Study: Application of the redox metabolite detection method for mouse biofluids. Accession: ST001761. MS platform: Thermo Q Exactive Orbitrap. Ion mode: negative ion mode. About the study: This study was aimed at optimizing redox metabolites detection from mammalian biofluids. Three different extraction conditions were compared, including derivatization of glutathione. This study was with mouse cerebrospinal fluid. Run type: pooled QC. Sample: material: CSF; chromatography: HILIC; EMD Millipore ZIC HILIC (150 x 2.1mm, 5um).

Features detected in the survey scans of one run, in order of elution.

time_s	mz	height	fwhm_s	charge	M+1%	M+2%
443	275.002	1.7e4	24	-	-	-
443	152.044	1.6e4	18	-	-	-
444	426.937	1.6e5	3	-	-	-
444	152.989	1.2e5	8	-	-	-
444	416.947	1.2e5	2	-	-	-
444	335.017	1.1e5	2	-	-	-
444	260.993	8.8e4	2	-	-	-
444	229.987	6.3e4	3	-	-	-
444	184.968	3.7e4	95	-	-	-
444	456.940	3.2e4	3	-	-	-
444	110.991	2.6e4	8	-	-	-
444	111.020	2.6e4	163	-	-	-
444	297.883	2.5e4	15	-	-	-
444	120.070	2.2e4	15	-	-	-
444	122.991	2.0e4	15	-	-	-
444	102.064	1.9e4	6	-	-	-
444	121.066	1.7e4	9	-	-	-
444	181.992	1.7e4	6	-	-	-
444	197.155	1.5e4	12	-	-	-
446	154.947	9.2e4	69	-	-	-
446	330.047	3.9e4	15	-	-	-
446	328.879	2.9e4	21	-	-	-
446	94.977	2.4e4	9	-	-	-
446	166.066	2.1e4	39	-	-	-
446	178.992	2.0e4	18	-	-	-
446	174.955	2.0e4	29	-	-	-
446	89.061	1.6e4	9	-	-	-
446	464.992	1.5e4	14	-	-	-
447	180.067	3.1e4	23	-	-	-
447	169.087	3.0e4	9	-	-	-
447	156.955	2.5e4	20	-	-	-
447	148.033	2.0e4	12	-	-	-
447	127.004	2.0e4	27	-	-	-
447	297.917	1.7e4	5	-	-	-
449	190.094	5.0e4	15	-	-	-
449	207.139	2.6e4	24	-	-	-
449	151.061	2.3e4	15	-	-	-
449	105.936	2.0e4	80	-	-	-
449	251.165	1.7e4	27	-	-	-
449	144.030	1.7e4	8	-	-	-
449	127.999	1.6e4	14	-	-	-
450	96.977	1.2e5	12	-	-	-
450	232.925	3.8e4	32	-	-	-
450	185.118	3.3e4	134	-	-	-
450	173.958	3.0e4	33	-	-	-
450	167.108	2.2e4	35	-	-	-
450	86.025	2.2e4	27	-	-	-
450	166.958	1.8e4	15	-	-	-
450	250.948	1.6e4	21	-	-	-
452	426.938	9.5e4	3	-	-	-
452	259.984	4.6e4	3	-	-	-
452	260.993	3.9e4	3	-	-	-
452	259.977	2.5e4	3	-	-	-
452	211.134	2.7e4	66	-	-	-
452	167.072	2.2e4	14	-	-	-
452	336.899	2.0e4	26	-	-	-
453	188.939	1.5e5	92	-	-	-
453	258.921	6.8e4	87	-	-	-
453	194.940	3.1e4	72	-	-	-
453	201.113	3.1e4	17	-	-	-
453	341.833	2.6e4	9	-	-	-
453	191.129	2.3e4	30	-	-	-
453	191.989	1.9e4	17	-	-	-
453	197.958	1.5e4	11	-	-	-
455	169.087	4.0e4	11	-	-	-
455	151.997	3.2e4	26	-	-	-
455	151.076	3.2e4	45	-	-	-
455	123.045	2.4e4	21	-	-	-
455	124.040	2.3e4	14	-	-	-
455	227.129	2.0e4	15	-	-	-
455	167.058	1.8e4	23	-	-	-
455	207.012	1.5e4	17	-	-	-
456	112.999	2.2e4	12	-	-	-
456	163.040	2.2e4	17	-	-	-
456	197.097	1.8e4	30	-	-	-
456	240.059	1.7e4	26	-	-	-
458	190.036	1.6e5	32	-	-	-
458	130.015	1.6e5	29	-	-	-
458	167.005	4.1e4	6	-	-	-
458	295.885	3.5e4	5	-	-	-
458	212.075	2.9e4	30	-	-	-
458	366.987	2.6e4	3	-	-	-
458	112.040	2.5e4	29	-	-	-
458	159.103	2.3e4	45	-	-	-
458	260.992	2.2e4	5	-	-	-
458	328.925	1.8e4	17	-	-	-
458	254.933	1.7e4	8	-	-	-
458	123.009	1.6e4	24	-	-	-
458	89.061	1.6e4	8	-	-	-
459	306.985	1.7e5	5	1	12	10
459	270.946	1.1e5	12	-	-	-
459	272.944	1.1e5	15	-	-	-
459	198.954	6.8e4	101	-	-	-
459	123.902	4.6e4	57	-	-	-
459	426.938	3.7e4	3	-	-	-
459	80.917	3.6e4	26	-	-	-
459	78.919	3.4e4	23	-	-	-
459	416.947	3.3e4	3	-	-	-
459	297.883	2.1e4	5	-	-	-
459	122.991	2.0e4	8	-	-	-
